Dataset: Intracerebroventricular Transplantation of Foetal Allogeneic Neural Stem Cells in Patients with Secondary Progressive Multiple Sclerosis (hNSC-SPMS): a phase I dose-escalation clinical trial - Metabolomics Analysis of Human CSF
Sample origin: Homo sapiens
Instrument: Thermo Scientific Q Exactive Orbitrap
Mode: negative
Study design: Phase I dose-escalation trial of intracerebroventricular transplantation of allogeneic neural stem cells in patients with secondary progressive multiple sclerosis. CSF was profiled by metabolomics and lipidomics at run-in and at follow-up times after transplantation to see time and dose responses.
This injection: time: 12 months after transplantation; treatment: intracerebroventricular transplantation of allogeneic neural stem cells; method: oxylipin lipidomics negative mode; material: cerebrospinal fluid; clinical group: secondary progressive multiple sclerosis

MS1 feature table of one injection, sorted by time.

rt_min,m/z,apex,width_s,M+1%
3.28,301.041,1.0e5,2,-
3.28,359.022,7.2e4,3,-
3.28,292.015,6.9e4,2,-
3.28,225.032,6.9e4,4,-
3.28,439.923,6.4e4,3,-
3.28,371.975,6.3e4,3,-
3.28,559.996,5.5e4,2,-
3.28,300.026,5.2e4,6,-
3.28,400.989,5.1e4,2,-
3.28,405.089,4.5e4,2,-
3.28,293.013,4.3e4,3,-
3.28,399.010,4.0e4,2,-
3.28,257.176,3.7e4,88,-
3.28,246.994,3.7e4,2,-
3.28,405.027,3.6e4,2,-
3.28,358.014,3.5e4,2,-
3.28,359.003,3.0e4,1,-
3.28,383.033,3.0e4,2,-
3.28,521.083,2.5e4,8,-
3.28,458.001,2.2e4,2,-
3.28,385.023,2.6e5,2,25
3.28,320.033,2.3e5,2,9
3.28,686.012,2.0e5,2,68
3.28,287.045,1.6e5,2,-
3.28,375.025,1.5e5,3,23
3.28,416.962,1.5e5,2,25
3.28,357.015,1.4e5,2,-
3.28,368.977,1.3e5,2,27
3.28,461.960,1.2e5,2,29
3.28,272.993,1.2e5,2,-
3.28,434.991,1.1e5,1,35
3.28,301.006,9.7e4,2,-
3.28,527.021,9.5e4,2,-
3.28,208.975,9.1e4,2,-
3.28,454.981,9.0e4,1,28
3.28,321.030,8.7e4,2,-
3.28,227.986,8.4e4,2,-
3.28,419.960,7.6e4,2,-
3.28,228.984,7.0e4,2,-
3.28,245.996,6.8e4,2,-
3.28,561.976,6.2e4,2,-
3.28,441.919,5.7e4,3,-
3.28,420.958,5.3e4,2,-
3.28,453.013,4.8e4,2,-
3.28,397.003,4.7e4,2,-
3.28,240.064,4.6e4,6,-
3.28,408.931,4.6e4,1,-
3.28,507.031,4.5e4,1,-
3.28,297.582,4.5e4,2,-
3.28,385.012,4.5e4,2,-
3.28,431.031,4.2e4,3,-
3.28,393.053,4.2e4,1,-
3.28,441.902,4.2e4,2,-
3.28,282.995,4.1e4,3,-
3.28,364.932,4.0e4,1,-
3.28,401.951,3.9e4,3,-
3.28,405.053,3.9e4,2,-
3.28,317.627,3.4e4,3,-
3.28,253.217,3.1e4,88,-
3.28,215.004,3.1e4,2,-
3.28,433.007,2.9e4,2,-
3.28,486.949,2.9e4,2,-
3.28,172.957,2.8e4,6,-
3.28,280.988,2.7e4,1,-
3.28,443.899,2.6e4,2,-
3.28,210.955,2.5e4,2,-
3.28,185.042,2.3e4,10,-
3.28,345.032,2.2e4,2,-
3.28,411.980,2.2e4,1,-
3.29,154.946,8.3e4,2,-
3.29,421.085,7.4e4,2,-
3.29,451.931,3.6e4,2,-
3.29,446.995,3.4e4,2,-
3.29,159.978,3.2e4,84,-
3.29,247.983,2.9e4,54,-
3.29,409.932,2.5e4,2,-
3.29,377.004,2.5e4,1,-
3.29,407.941,2.4e4,2,-
3.29,227.165,1.1e5,9,-
3.29,127.039,3.5e4,8,-
3.29,111.055,2.2e4,47,-
3.31,264.030,3.7e4,34,-
3.31,191.107,3.4e4,4,-
3.31,261.099,2.7e4,8,-
3.32,285.207,3.4e4,9,-
3.33,177.091,3.5e4,4,-
3.34,374.245,2.4e4,2,-
3.35,660.001,2.2e4,5,-
3.35,115.920,2.3e5,90,-
3.36,330.237,4.2e4,3,-
3.36,397.221,2.5e4,2,-
3.38,329.234,2.3e5,4,-
3.38,203.059,1.9e5,5,-
3.38,365.922,1.7e5,7,-
3.39,218.982,3.2e5,106,-
3.39,381.966,2.9e5,2,-
3.39,143.070,1.3e5,156,-
3.39,242.038,2.9e5,3,-
3.39,530.043,2.8e5,4,-
3.39,600.026,2.4e5,4,51
3.39,277.033,2.1e5,3,-
3.39,327.034,1.8e5,4,-
3.39,158.978,1.5e5,89,-
3.39,655.160,1.5e5,137,-
3.39,582.141,1.2e5,31,-
3.40,411.238,3.4e5,2,-
3.40,243.035,3.2e5,3,-
3.40,339.984,2.9e5,5,-
3.40,315.075,2.8e5,4,-
3.40,351.034,2.6e5,3,-
3.40,340.981,2.0e5,5,-
3.40,608.036,2.0e5,3,53
3.40,151.005,2.0e5,3,-
3.40,223.676,1.8e5,3,-
3.40,375.024,1.6e5,3,-
3.40,228.021,1.4e5,2,-
3.40,330.953,1.4e5,5,-
3.40,433.964,1.4e5,8,-
3.40,150.987,1.3e5,4,-
3.40,357.014,1.3e5,4,-
3.40,225.757,1.3e5,3,-
3.40,159.065,9.9e4,4,-
3.40,221.048,2.5e5,3,-
3.40,192.980,1.9e5,3,-
3.40,439.923,1.8e5,3,-
3.40,355.987,1.4e5,8,-
3.40,374.954,1.1e5,7,-
3.41,463.234,2.5e5,5,-
3.41,310.989,1.6e5,4,-
3.41,423.936,1.0e5,6,-
3.41,140.070,1.0e5,1,-
3.41,383.010,1.1e5,2,-
3.41,145.049,9.6e4,4,-
3.41,114.933,6.1e4,3,-
3.42,307.047,1.0e5,3,-
3.42,131.070,9.7e4,4,-
3.42,118.925,8.9e4,3,-
3.42,126.055,8.4e4,55,-
3.42,224.673,8.4e4,2,-
3.42,222.937,1.9e5,3,-
3.42,164.927,1.6e5,104,-
3.42,430.006,1.4e5,5,-
3.42,406.971,1.0e5,2,-
3.42,593.122,8.9e4,12,-
3.42,128.034,7.8e4,5,-
3.42,156.894,7.7e4,25,-
3.42,357.025,6.9e4,3,-
3.43,581.141,2.2e5,140,-
3.43,384.950,1.4e5,3,-
3.43,385.978,1.3e5,5,-
3.43,132.867,1.1e5,9,-
3.43,657.159,9.2e4,4,-
3.43,134.035,6.0e4,2,-
3.43,284.085,1.0e5,3,-
3.43,112.039,4.4e4,3,-
3.44,375.950,2.3e5,9,-
3.44,384.983,1.8e5,7,-
3.44,222.932,1.2e5,2,-
3.44,157.097,6.3e4,4,-
3.44,731.178,3.7e4,3,-
3.45,363.925,2.2e5,11,-
3.45,125.034,5.2e4,3,-
3.45,170.832,4.8e4,4,-
3.45,382.003,1.9e5,10,-
3.45,356.030,5.5e4,2,-
3.45,165.018,4.6e4,2,-
3.45,286.969,4.4e4,3,-
3.45,105.044,3.4e4,24,-
3.45,113.023,3.2e4,2,-
3.46,465.110,5.3e4,6,-
3.46,376.024,3.7e4,2,-
3.46,521.082,3.0e4,4,-
3.46,243.160,2.6e5,4,-
3.46,164.894,4.8e4,4,-
3.46,168.102,4.6e4,30,-
3.46,265.143,4.0e4,2,-
3.46,148.051,4.0e4,18,-
3.46,451.969,3.9e4,5,-
3.46,178.948,2.8e4,8,-
3.46,119.060,2.3e4,18,-
3.47,571.111,5.9e4,18,-
3.47,215.092,5.3e4,25,-
3.47,434.965,4.1e4,4,-
3.47,157.050,3.7e4,3,-
3.47,171.019,3.7e4,46,-
3.47,179.070,3.6e4,3,-
3.47,658.158,3.1e4,4,-
3.47,494.110,1.8e5,3,34
3.47,160.892,7.3e4,24,-
3.47,208.953,4.4e4,7,-
3.47,102.932,3.4e4,3,-
3.47,327.217,3.3e4,2,-
3.47,240.448,3.3e4,3,-
3.47,154.995,2.3e4,33,-
3.48,656.160,7.9e4,61,-
3.48,279.908,4.3e4,14,-
3.48,153.102,4.0e4,56,-
3.48,336.025,3.7e4,2,-
3.48,304.914,3.4e4,6,-
3.48,136.893,3.3e4,19,-
